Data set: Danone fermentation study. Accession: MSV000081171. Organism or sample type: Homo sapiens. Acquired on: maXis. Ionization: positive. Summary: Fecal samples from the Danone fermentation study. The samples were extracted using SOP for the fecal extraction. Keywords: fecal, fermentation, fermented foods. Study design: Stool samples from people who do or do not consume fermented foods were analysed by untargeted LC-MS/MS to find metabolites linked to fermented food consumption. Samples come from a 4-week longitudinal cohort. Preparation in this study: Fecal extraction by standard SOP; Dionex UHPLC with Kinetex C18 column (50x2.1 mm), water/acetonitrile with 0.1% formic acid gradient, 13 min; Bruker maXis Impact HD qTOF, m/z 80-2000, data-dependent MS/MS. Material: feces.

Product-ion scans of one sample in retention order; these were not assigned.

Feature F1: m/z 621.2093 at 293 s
307.0940 <100>
337.0997 <32>
308.0982 <16>
380.1212 <5>
338.1053 <5>
509.2723 <4>

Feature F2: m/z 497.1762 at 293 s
497.1804 <100>
261.1100 <23>
477.3127 <16>
495.2956 <15>
181.0491 <14>
429.8069 <14>
494.7631 <14>
163.0392 <14>
278.0667 <14>
190.9101 <13>

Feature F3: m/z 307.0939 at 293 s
307.0899 <100>
259.0810 <19>
182.0780 <15>
234.1979 <12>
119.0289 <10>
305.1727 <10>
305.2567 <10>
219.1610 <9>
99.0768 <9>
161.0928 <9>

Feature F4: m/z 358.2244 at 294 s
358.2279 <100>
163.0761 <37>
342.1971 <23>
147.0419 <21>
343.2010 <11>
247.1704 <8>
105.0319 <7>
327.1703 <4>
107.0859 <4>
135.1102 <4>

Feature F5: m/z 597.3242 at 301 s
597.3266 <100>
409.2177 <15>
595.3491 <10>
437.2208 <10>
445.2369 <10>
211.0942 <6>
190.9715 <6>
337.1057 <6>
426.7670 <6>
249.1152 <6>

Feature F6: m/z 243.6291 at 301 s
232.1208 <100>
133.0998 <62>
83.0447 <48>
85.0996 <41>
223.1207 <41>
224.1236 <41>
139.0720 <39>
137.0966 <26>
214.1111 <26>
218.0402 <25>

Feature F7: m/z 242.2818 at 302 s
242.2855 <100>
105.0347 <11>
85.0988 <8>
157.1095 <7>
147.1169 <6>
197.0166 <6>
217.0581 <6>
232.1181 <6>
85.0632 <5>
177.1666 <5>

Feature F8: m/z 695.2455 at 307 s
381.1282 <100>
382.1355 <25>
337.1043 <23>
335.2146 <5>
383.1363 <4>

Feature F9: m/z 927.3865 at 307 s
927.3817 <100>
867.3627 <14>
923.0236 <12>
868.3660 <9>
807.3468 <7>
365.2131 <7>
924.0138 <6>
627.2764 <5>
687.2983 <5>
305.1858 <4>

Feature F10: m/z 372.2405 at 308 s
372.2437 <100>
356.2112 <19>
357.2188 <6>
268.2645 <4>
340.1787 <3>
341.1867 <2>
173.1304 <1>
251.1541 <1>
321.3378 <1>
184.0949 <1>

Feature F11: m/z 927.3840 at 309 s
927.3844 <100>
867.3633 <13>
923.0142 <13>
807.3337 <8>
924.0100 <7>
627.2788 <5>
447.2187 <5>
247.1453 <5>
869.3729 <5>
747.3285 <4>

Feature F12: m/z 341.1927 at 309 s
163.0762 <100>
341.1939 <66>
105.0320 <40>
339.1092 <20>
150.1008 <8>
163.0420 <8>
330.1988 <7>
338.2531 <6>
257.1991 <6>
154.9413 <5>

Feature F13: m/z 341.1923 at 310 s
341.1927 <100>
163.0752 <72>
105.0329 <17>
339.1086 <16>
285.1297 <7>
339.1782 <5>
164.0838 <5>
330.2045 <5>
339.2706 <5>
182.0727 <4>

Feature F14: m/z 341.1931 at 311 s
163.0743 <100>
341.1918 <86>
105.0314 <25>
339.1127 <12>
164.0808 <10>
106.0341 <10>
163.0519 <9>
324.2614 <6>
125.0980 <6>
285.1304 <5>

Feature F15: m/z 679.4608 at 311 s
365.1354 <100>
679.4637 <68>
337.1055 <50>
366.1418 <23>
338.1081 <9>
335.2185 <7>
367.1572 <6>
363.1184 <5>

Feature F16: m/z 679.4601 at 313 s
365.1356 <100>
679.4622 <68>
337.1027 <54>
366.1406 <26>
363.1162 <9>
338.1059 <9>
335.2191 <5>
337.0432 <4>

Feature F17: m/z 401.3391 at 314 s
115.0846 <100>
401.3346 <93>
383.3252 <30>
116.0694 <18>
384.3320 <15>
113.9645 <14>
159.1175 <13>
366.2962 <12>
157.0998 <9>
383.2609 <9>

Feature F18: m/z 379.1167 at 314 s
379.1167 <100>
377.2348 <7>
343.2772 <4>
177.1675 <4>
145.0653 <4>
257.0902 <4>
312.1303 <4>
109.0600 <4>
135.1150 <4>
173.0868 <3>

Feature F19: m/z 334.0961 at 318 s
149.0588 <100>
334.0961 <21>
105.0320 <15>
150.0624 <14>

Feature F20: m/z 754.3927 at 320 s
440.2777 <100>
299.2582 <64>
441.2805 <20>
422.2664 <10>
300.2606 <9>
268.2642 <7>
441.2108 <6>

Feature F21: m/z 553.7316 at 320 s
396.6750 <100>
242.2849 <89>
397.1752 <39>
337.1027 <18>
435.1797 <17>
453.2057 <17>
366.1372 <13>
149.0609 <11>
397.6787 <10>
507.0706 <10>

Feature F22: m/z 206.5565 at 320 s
105.0324 <100>
197.0122 <45>
195.0459 <29>
179.0031 <21>
204.0542 <20>
106.0346 <19>
160.9886 <14>
124.0900 <13>
165.1139 <12>
166.0947 <11>

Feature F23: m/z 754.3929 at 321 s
440.2769 <100>
299.2570 <54>
441.2811 <24>
422.2668 <12>
300.2618 <11>
268.2610 <6>
441.2195 <5>

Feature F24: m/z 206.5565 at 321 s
105.0329 <100>
197.0101 <36>
165.1156 <18>
195.0516 <16>
195.0100 <11>
204.0541 <11>
166.1003 <8>
193.1644 <8>
198.0152 <8>
165.0857 <7>

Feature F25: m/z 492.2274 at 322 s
334.0962 <100>
149.0589 <20>
335.0986 <14>
475.1041 <11>
105.0330 <8>
197.0100 <6>
215.0214 <5>
179.0021 <5>

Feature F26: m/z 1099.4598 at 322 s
1099.4548 <100>
1039.4285 <8>
919.3905 <7>
477.2608 <6>
980.4314 <5>
357.2192 <4>
979.4293 <3>
981.4296 <3>
538.2897 <3>
1040.4520 <3>

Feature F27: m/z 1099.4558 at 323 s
1099.4565 <100>
1039.4369 <14>
979.4082 <7>
919.3856 <7>
1040.4535 <7>
129.0674 <5>
171.1194 <5>
799.3658 <5>
801.3658 <5>
739.3272 <4>

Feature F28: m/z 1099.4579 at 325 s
1099.4609 <100>
1039.4401 <17>
440.2771 <7>
980.4189 <7>
979.4112 <6>
462.2627 <6>
739.3300 <5>
537.2859 <5>
1040.4269 <5>
195.1158 <4>

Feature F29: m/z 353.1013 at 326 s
233.0771 <100>
353.0995 <63>
234.0811 <15>

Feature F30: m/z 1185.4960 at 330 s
1185.5005 <100>
1125.4744 <16>
825.3774 <8>
1065.4532 <7>
1126.4869 <7>
1066.4594 <7>
1127.5026 <5>
503.2776 <5>
1005.4403 <4>
443.2630 <4>

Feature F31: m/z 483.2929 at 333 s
253.1422 <100>
254.1459 <25>
465.3216 <11>
251.1266 <9>
133.0901 <7>
271.1591 <7>
448.3229 <7>
481.3363 <7>
233.0689 <6>
159.0781 <6>

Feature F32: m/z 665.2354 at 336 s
351.1203 <100>
337.1037 <69>
352.1257 <18>
338.1092 <16>

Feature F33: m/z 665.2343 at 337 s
351.1198 <100>
337.1037 <77>
352.1254 <20>
338.1067 <13>

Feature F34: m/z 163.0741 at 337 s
163.0752 <100>
119.0468 <30>
105.0333 <20>
120.0536 <7>

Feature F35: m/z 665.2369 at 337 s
351.1203 <100>
337.1040 <81>
338.1064 <17>
352.1227 <17>

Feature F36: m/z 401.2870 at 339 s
401.2862 <100>
143.0946 <3>
399.3127 <3>
163.0716 <3>
95.0849 <3>
395.7778 <2>
343.1690 <2>
325.8236 <2>
107.0671 <2>
223.0729 <2>

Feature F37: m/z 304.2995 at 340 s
304.2959 <100>
91.0547 <34>
212.2352 <21>
283.0299 <8>
144.0934 <7>
142.9971 <7>
168.7995 <6>
109.0771 <6>
283.1272 <6>
285.2637 <6>

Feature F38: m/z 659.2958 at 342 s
345.1796 <100>
337.1060 <30>
346.1826 <18>
338.1042 <4>

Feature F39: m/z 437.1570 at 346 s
437.1596 <100>
435.2731 <31>
434.3017 <11>
105.0290 <11>
353.1946 <10>
85.0897 <10>
165.1667 <10>
183.1181 <10>
151.0920 <9>
270.0386 <9>

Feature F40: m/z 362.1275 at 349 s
163.0748 <100>
105.0326 <28>
362.1277 <20>
164.0784 <17>

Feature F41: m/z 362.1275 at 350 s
163.0748 <100>
105.0327 <19>
362.1265 <17>
164.0782 <15>

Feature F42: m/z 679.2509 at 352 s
337.1049 <100>
365.1354 <60>
338.1078 <18>
366.1382 <14>

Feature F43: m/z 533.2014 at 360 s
362.1278 <100>
163.0751 <25>
503.1371 <17>
105.0322 <12>
363.1298 <12>
399.1116 <10>
504.1390 <5>
179.0030 <5>
301.1082 <5>
197.0106 <5>

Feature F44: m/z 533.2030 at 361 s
362.1283 <100>
503.1379 <16>
163.0744 <15>
363.1322 <12>
105.0320 <10>
399.1107 <8>
504.1436 <6>
197.0113 <4>
301.1090 <4>

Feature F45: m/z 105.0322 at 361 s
105.0324 <100>
77.0373 <11>
95.0480 <11>

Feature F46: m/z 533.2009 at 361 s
362.1281 <100>
163.0743 <16>
503.1370 <16>
363.1306 <11>
105.0324 <10>
399.1112 <8>
521.1498 <5>
301.1088 <5>
197.0121 <4>

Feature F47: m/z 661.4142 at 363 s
365.1342 <100>
133.0846 <37>
89.0583 <32>
177.1118 <31>
366.1369 <27>
102.0652 <14>
221.1380 <13>
165.0875 <11>
265.1639 <9>
146.0944 <8>

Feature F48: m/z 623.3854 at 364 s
365.1358 <100>
623.3786 <35>
133.0852 <27>
89.0579 <22>
366.1411 <16>
177.1111 <13>
221.1397 <12>
621.7338 <12>
85.1001 <10>
166.0888 <8>

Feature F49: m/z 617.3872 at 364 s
133.0853 <100>
89.0581 <96>
177.1115 <66>
221.1380 <29>
291.2329 <26>
121.0638 <25>
85.0995 <21>
155.0983 <20>
199.1243 <17>
87.0422 <17>

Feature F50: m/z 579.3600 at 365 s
133.0849 <100>
89.0583 <86>
177.1110 <54>
579.3519 <50>
121.0632 <35>
85.0999 <31>
127.1462 <30>
144.0754 <30>
221.1392 <29>
451.2290 <22>

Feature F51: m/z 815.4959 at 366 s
815.4896 <100>
813.5137 <51>
813.0135 <49>
133.0852 <12>
177.1111 <8>
89.0584 <8>
291.2312 <4>
87.0427 <4>
221.1364 <4>
811.5400 <3>

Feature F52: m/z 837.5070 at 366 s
837.5027 <100>
835.0266 <41>
835.5272 <35>
133.0851 <9>
177.1113 <7>
89.0585 <6>
247.2075 <6>
166.0908 <3>
291.2298 <3>
833.5452 <3>

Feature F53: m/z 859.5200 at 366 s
859.5158 <100>
857.0342 <42>
857.5369 <40>
133.0845 <11>
89.0580 <7>
856.5083 <5>
247.2024 <5>
407.2017 <5>
87.0434 <4>
291.2307 <4>

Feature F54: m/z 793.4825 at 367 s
793.4752 <100>
790.9969 <53>
791.4993 <47>
133.0844 <11>
89.0584 <9>
177.1108 <6>
221.1378 <5>
291.2300 <5>
790.4639 <3>
265.1647 <3>

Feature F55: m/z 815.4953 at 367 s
815.4893 <100>
813.0117 <51>
813.5143 <44>
133.0847 <14>
89.0590 <7>
177.1104 <6>
247.2051 <6>
291.2296 <4>
811.5334 <3>
812.4948 <3>

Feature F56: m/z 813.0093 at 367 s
813.0112 <100>
810.5315 <42>
811.0316 <34>
133.0846 <25>
89.0584 <19>
247.2049 <13>
177.1102 <13>
291.2303 <13>
221.1384 <8>
451.2263 <7>

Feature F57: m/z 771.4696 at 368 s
771.4656 <100>
768.9869 <46>
769.4865 <42>
133.0852 <11>
89.0584 <8>
177.1108 <7>
247.2055 <6>
221.1380 <5>
291.2338 <4>
768.4575 <3>

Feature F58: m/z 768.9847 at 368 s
768.9846 <100>
133.0852 <42>
766.5093 <36>
89.0584 <31>
177.1108 <22>
767.0100 <20>
291.2319 <16>
247.2066 <13>
221.1355 <9>
451.2314 <9>

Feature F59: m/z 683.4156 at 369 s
683.4104 <100>
680.9319 <48>
681.4341 <34>
133.0850 <12>
89.0583 <10>
177.1115 <9>
672.4188 <6>
221.1378 <6>
291.2322 <4>
672.9218 <4>

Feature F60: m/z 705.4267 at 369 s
705.4234 <100>
702.9449 <39>
703.4474 <30>
133.0853 <11>
89.0585 <9>
365.1349 <9>
177.1137 <5>
291.2326 <5>
247.2037 <5>
694.4336 <4>

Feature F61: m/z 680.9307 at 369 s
680.9329 <100>
133.0850 <28>
365.1342 <26>
89.0584 <26>
678.4532 <19>
678.9584 <16>
177.1111 <16>
247.2053 <14>
337.1042 <12>
221.1392 <11>

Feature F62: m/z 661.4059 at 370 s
661.3969 <100>
658.9188 <32>
659.4201 <25>
133.0851 <12>
177.1112 <11>
89.0580 <10>
221.1382 <7>
291.2309 <7>
650.9074 <5>
247.2052 <5>

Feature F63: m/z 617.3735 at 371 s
617.3701 <100>
614.8923 <33>
615.3937 <24>
133.0851 <13>
89.0581 <10>
177.1116 <9>
606.3789 <8>
606.8812 <7>
221.1372 <6>
337.1048 <4>

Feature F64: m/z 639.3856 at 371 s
639.3844 <100>
636.9048 <31>
637.4086 <26>
133.0846 <11>
89.0581 <8>
628.3895 <7>
177.1121 <6>
221.1407 <4>
247.2053 <4>
291.2320 <4>

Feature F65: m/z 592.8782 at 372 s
592.8777 <100>
133.0851 <46>
584.3657 <32>
89.0584 <29>
177.1107 <27>
584.8698 <23>
291.2324 <20>
247.2033 <17>
121.0635 <14>
521.2961 <13>

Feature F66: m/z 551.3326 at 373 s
551.3304 <100>
548.8520 <12>
549.3493 <8>
133.0850 <8>
89.0582 <8>
177.1123 <7>
548.3203 <6>
540.3382 <6>
121.0641 <5>
291.2325 <4>

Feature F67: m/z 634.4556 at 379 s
337.1046 <100>
634.4518 <62>
133.0845 <18>
338.1093 <16>
177.1127 <16>
89.0583 <16>
247.2051 <13>
291.2315 <11>
319.2226 <10>
617.4254 <8>

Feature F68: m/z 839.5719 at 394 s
839.5709 <100>
835.6211 <4>
836.6202 <3>
133.0845 <1>
89.0569 <1>
837.6200 <1>

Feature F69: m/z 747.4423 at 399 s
445.2325 <100>
446.2362 <22>
389.1692 <7>
315.0966 <5>
259.0323 <4>

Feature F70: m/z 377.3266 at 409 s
195.1214 <100>
89.0584 <76>
377.3262 <64>
133.0847 <50>
85.0999 <14>
177.1100 <14>
196.1244 <12>
183.2113 <9>
151.0963 <7>
127.1466 <6>

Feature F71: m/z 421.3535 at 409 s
239.1489 <100>
421.3527 <76>
89.0583 <64>
133.0852 <48>
177.1098 <16>
85.1008 <13>
183.2098 <11>
315.2855 <8>
240.1516 <8>
271.2618 <7>

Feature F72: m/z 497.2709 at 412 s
497.2711 <100>
494.5624 <28>
479.3939 <11>
495.5707 <7>
283.1746 <6>
441.2196 <4>
495.3744 <4>
495.2420 <3>
477.3550 <3>
339.1441 <3>

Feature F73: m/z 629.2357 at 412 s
629.2327 <100>
409.1244 <17>
261.1073 <14>
325.1981 <6>
133.0835 <5>
507.1985 <5>
410.1292 <4>
89.0579 <4>
611.4886 <3>
338.1116 <3>

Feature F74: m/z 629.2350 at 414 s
629.2366 <100>
409.1268 <19>
261.1087 <17>
507.2040 <7>
410.1335 <7>
89.0574 <5>
611.4727 <4>
337.1046 <3>
133.0833 <3>
338.1068 <3>

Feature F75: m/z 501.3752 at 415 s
501.3766 <100>
499.3764 <11>
89.0553 <1>
499.2785 <1>
499.6543 <1>
408.7338 <1>
197.0110 <1>
239.1398 <1>
356.1154 <1>
117.0862 <1>

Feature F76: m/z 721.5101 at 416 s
721.5096 <100>
719.4261 <2>
719.4836 <2>
177.1121 <2>
719.5682 <2>
363.9153 <1>
435.2278 <1>
337.1114 <1>
718.4601 <1>
718.4261 <1>

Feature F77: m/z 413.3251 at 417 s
413.3245 <100>
411.3592 <16>
149.0577 <4>
157.0997 <3>
411.3071 <2>
121.0996 <2>
395.3699 <2>
83.0906 <2>
175.1133 <2>
207.2201 <2>

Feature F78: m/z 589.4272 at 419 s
589.4295 <100>
411.3600 <3>
587.3691 <2>
586.4752 <1>
409.3466 <1>
337.0995 <1>
320.8896 <1>
367.1730 <1>
107.0863 <1>
289.8148 <1>

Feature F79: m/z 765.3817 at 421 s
451.2666 <100>
337.1053 <49>
452.2689 <24>
338.1069 <11>
761.5823 <9>
89.0588 <7>
451.1968 <7>
395.2134 <7>
745.5298 <6>
744.5500 <6>

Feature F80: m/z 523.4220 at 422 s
133.0830 <100>
89.0583 <69>
523.4197 <61>
127.1459 <38>
327.1935 <35>
95.0831 <35>
447.2403 <35>
265.1499 <31>
520.3267 <29>
521.3913 <29>

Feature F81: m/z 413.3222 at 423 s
413.3231 <100>
411.3616 <24>
411.3068 <3>
149.0598 <2>
147.1191 <1>
411.4836 <1>
81.0685 <1>
397.3663 <1>
135.1183 <1>

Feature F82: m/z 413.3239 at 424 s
413.3241 <100>
411.3624 <16>
411.3210 <3>
149.1297 <1>
133.0978 <1>
135.1161 <1>
161.0965 <1>
97.0654 <1>
177.1634 <1>
149.0591 <1>

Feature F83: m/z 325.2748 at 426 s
325.2726 <100>
269.1339 <24>
111.0794 <21>
79.0537 <20>
251.0105 <17>
95.0839 <16>
308.2670 <15>
212.1349 <14>
307.2651 <14>
317.2019 <14>

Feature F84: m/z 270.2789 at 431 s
270.2799 <100>
228.2345 <11>
125.9705 <6>
108.9592 <5>
264.1880 <5>
169.1666 <5>
253.2219 <5>
102.0874 <4>
218.2045 <4>
83.0443 <4>

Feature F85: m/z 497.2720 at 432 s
497.2743 <100>
494.5679 <21>
495.2586 <15>
441.2117 <12>
495.5720 <10>
495.3435 <6>
385.1431 <3>
155.0099 <2>
329.0944 <2>
443.2223 <1>

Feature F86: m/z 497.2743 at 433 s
497.2748 <100>
494.5698 <40>
495.2553 <34>
495.5676 <21>
441.2080 <15>
365.1950 <10>
495.3484 <9>
393.1893 <7>
385.1579 <5>
495.1104 <4>

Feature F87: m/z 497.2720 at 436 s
497.2726 <100>
494.5670 <28>
495.5714 <19>
441.2054 <11>
479.3975 <6>
495.3460 <5>
495.2599 <4>
142.9500 <4>
385.1443 <3>
283.1758 <3>

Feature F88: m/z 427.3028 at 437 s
425.2901 <100>
427.3040 <81>
135.1154 <7>
425.1967 <6>
411.3194 <5>
338.3028 <4>
425.3399 <4>

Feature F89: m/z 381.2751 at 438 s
381.2761 <100>
379.2771 <30>
263.2467 <8>
183.1166 <7>
260.1604 <7>
295.2114 <7>
125.0580 <6>
191.1423 <6>
197.0568 <6>
85.0606 <6>

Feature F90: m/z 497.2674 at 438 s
497.2735 <100>
494.5705 <81>
495.5688 <49>
441.2122 <18>
495.3136 <8>
133.0976 <6>
495.4185 <6>
495.3590 <5>
385.1469 <5>
451.9328 <5>

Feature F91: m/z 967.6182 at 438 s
967.6203 <100>
963.6573 <17>
87.0419 <11>
922.6245 <9>
357.1868 <8>
921.6145 <8>
616.4258 <7>
133.0868 <7>
271.9157 <7>
486.3252 <6>

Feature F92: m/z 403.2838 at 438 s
403.2801 <100>
171.1398 <40>
163.0781 <15>
148.0750 <12>
99.1157 <10>
152.0360 <10>
276.2809 <9>
400.2928 <8>
343.1649 <8>
385.3561 <8>

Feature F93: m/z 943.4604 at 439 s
601.3099 <100>
602.3140 <32>
315.0950 <12>
603.3140 <8>
481.2784 <6>
179.0683 <5>
527.2471 <4>

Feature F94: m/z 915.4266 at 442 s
601.3115 <100>
602.3148 <27>
315.0966 <10>
603.3158 <7>
259.0343 <5>

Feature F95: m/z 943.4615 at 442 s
601.3113 <100>
602.3145 <38>
315.0942 <12>
603.3126 <7>
259.0367 <5>
545.2453 <5>
179.0669 <5>
527.2422 <5>

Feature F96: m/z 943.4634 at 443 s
601.3121 <100>
602.3137 <27>
603.3198 <12>
315.0959 <11>
259.0316 <5>
483.3750 <5>
485.3514 <5>
481.2784 <4>

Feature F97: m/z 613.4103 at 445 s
613.4140 <100>
610.4592 <9>
175.1428 <9>
611.4136 <7>
117.0966 <6>
427.3529 <6>
430.3904 <6>
186.1211 <6>
337.1024 <5>
412.3668 <5>

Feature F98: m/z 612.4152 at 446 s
612.4129 <100>
117.0907 <12>
609.9423 <11>
595.3285 <8>
610.4354 <8>
233.1713 <7>
175.1314 <6>
609.4235 <6>
411.3597 <5>
291.2182 <5>

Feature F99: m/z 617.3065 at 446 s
617.3038 <100>
614.4227 <10>
615.4292 <9>
315.0933 <8>
259.0325 <6>
613.9211 <5>
613.4230 <4>
228.9983 <3>
316.0953 <3>
561.2465 <3>

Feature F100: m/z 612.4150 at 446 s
612.4125 <100>
610.4411 <12>
117.0919 <11>
595.3184 <9>
273.1810 <8>
543.2403 <8>
609.3482 <7>
333.1110 <7>
186.1261 <7>
609.9327 <7>

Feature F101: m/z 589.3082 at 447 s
589.3132 <100>
117.0903 <61>
379.2115 <36>
175.1304 <34>
233.1805 <22>
178.1208 <20>
205.1555 <19>
397.2247 <17>
533.2571 <15>
586.8632 <14>

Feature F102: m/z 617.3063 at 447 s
617.3051 <100>
614.4283 <9>
315.0940 <8>
269.1345 <7>
337.1034 <7>
615.4238 <7>
613.9265 <6>
401.2808 <5>
599.4241 <5>
561.2460 <4>

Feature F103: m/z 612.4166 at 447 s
612.4150 <100>
609.3320 <13>
610.4382 <11>
209.0578 <10>
609.4078 <7>
163.0730 <5>
610.3617 <5>
117.0898 <5>
179.0702 <5>
609.4380 <5>

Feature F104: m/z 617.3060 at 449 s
617.3040 <100>
315.0941 <15>
614.4305 <14>
259.0330 <12>
613.9113 <10>
561.2430 <10>
615.4211 <9>
179.0621 <9>
269.1412 <8>
389.1647 <8>

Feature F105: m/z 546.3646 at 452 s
381.1906 <100>
251.0545 <92>
223.0604 <77>
325.1269 <70>
455.2650 <55>
177.0554 <50>
543.3853 <46>
179.0698 <23>
544.3956 <22>
456.2648 <19>

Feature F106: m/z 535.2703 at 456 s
535.2714 <100>
447.2186 <15>
533.3699 <7>
435.2521 <6>
493.3357 <5>
507.2801 <5>
508.2766 <5>
433.2068 <4>
405.2122 <4>
419.2266 <4>

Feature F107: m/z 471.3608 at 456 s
471.3654 <100>
453.3453 <9>
469.3410 <9>
454.3318 <6>
217.1927 <6>
203.1816 <5>
425.3359 <5>
133.0996 <4>
119.0837 <4>
423.3279 <4>

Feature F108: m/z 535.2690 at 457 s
535.2739 <100>
533.3663 <26>
449.2238 <13>
435.2628 <13>
447.2258 <13>
419.2166 <10>
448.2264 <9>
87.0433 <8>
283.2806 <8>
344.2546 <8>

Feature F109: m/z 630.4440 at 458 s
117.0902 <100>
273.1862 <55>
215.1449 <53>
619.3854 <45>
233.1687 <41>
186.1243 <40>
619.8977 <35>
157.1012 <34>
549.3248 <30>
115.0714 <29>

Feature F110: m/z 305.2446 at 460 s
305.2474 <100>
171.1176 <14>
192.1114 <10>
85.0999 <9>
235.1498 <8>
123.1074 <8>
302.1242 <7>
89.0563 <7>
138.0996 <7>
123.0637 <6>

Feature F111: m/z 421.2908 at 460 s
421.2971 <100>
405.3072 <26>
180.9917 <16>
405.3539 <14>
311.1317 <12>
144.0934 <12>
229.1956 <12>
407.3650 <11>
419.3175 <11>
223.1431 <11>

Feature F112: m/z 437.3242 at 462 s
437.3216 <100>
311.2692 <15>
137.0998 <10>
379.1960 <9>
435.2321 <9>
325.2829 <8>
113.0993 <7>
379.3040 <7>
207.1427 <7>
261.2206 <7>

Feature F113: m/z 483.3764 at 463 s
483.3765 <100>
481.3657 <19>
125.0950 <2>
480.5445 <2>
85.1020 <2>
480.3422 <2>
137.1270 <1>
189.1087 <1>
227.1227 <1>
321.6655 <1>

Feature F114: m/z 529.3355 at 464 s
251.0532 <100>
381.1911 <47>
151.0750 <45>
269.0633 <43>
325.1330 <41>
195.0645 <24>
223.0590 <20>
382.2010 <17>
85.0984 <12>
455.2663 <12>

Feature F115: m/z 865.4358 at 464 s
551.3168 <100>
863.5272 <66>
552.3220 <29>
551.2684 <10>
553.3193 <5>
861.5658 <5>
489.3300 <5>

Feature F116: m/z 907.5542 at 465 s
907.5527 <100>
905.6357 <5>
551.3227 <5>
594.3242 <4>
904.6457 <4>
483.3783 <4>
508.3516 <4>
434.2607 <4>
537.3970 <4>
533.3549 <3>

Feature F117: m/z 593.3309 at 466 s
593.3314 <100>
537.2697 <15>
591.4002 <10>
591.4200 <10>
591.3148 <8>
310.3049 <8>
538.2723 <7>
463.1804 <6>
421.3472 <5>
425.1437 <5>

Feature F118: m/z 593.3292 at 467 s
593.3251 <100>
537.2748 <17>
101.0591 <17>
591.3079 <16>
590.4164 <15>
591.3902 <11>
295.1887 <9>
591.3492 <9>
190.9967 <8>
421.3466 <8>
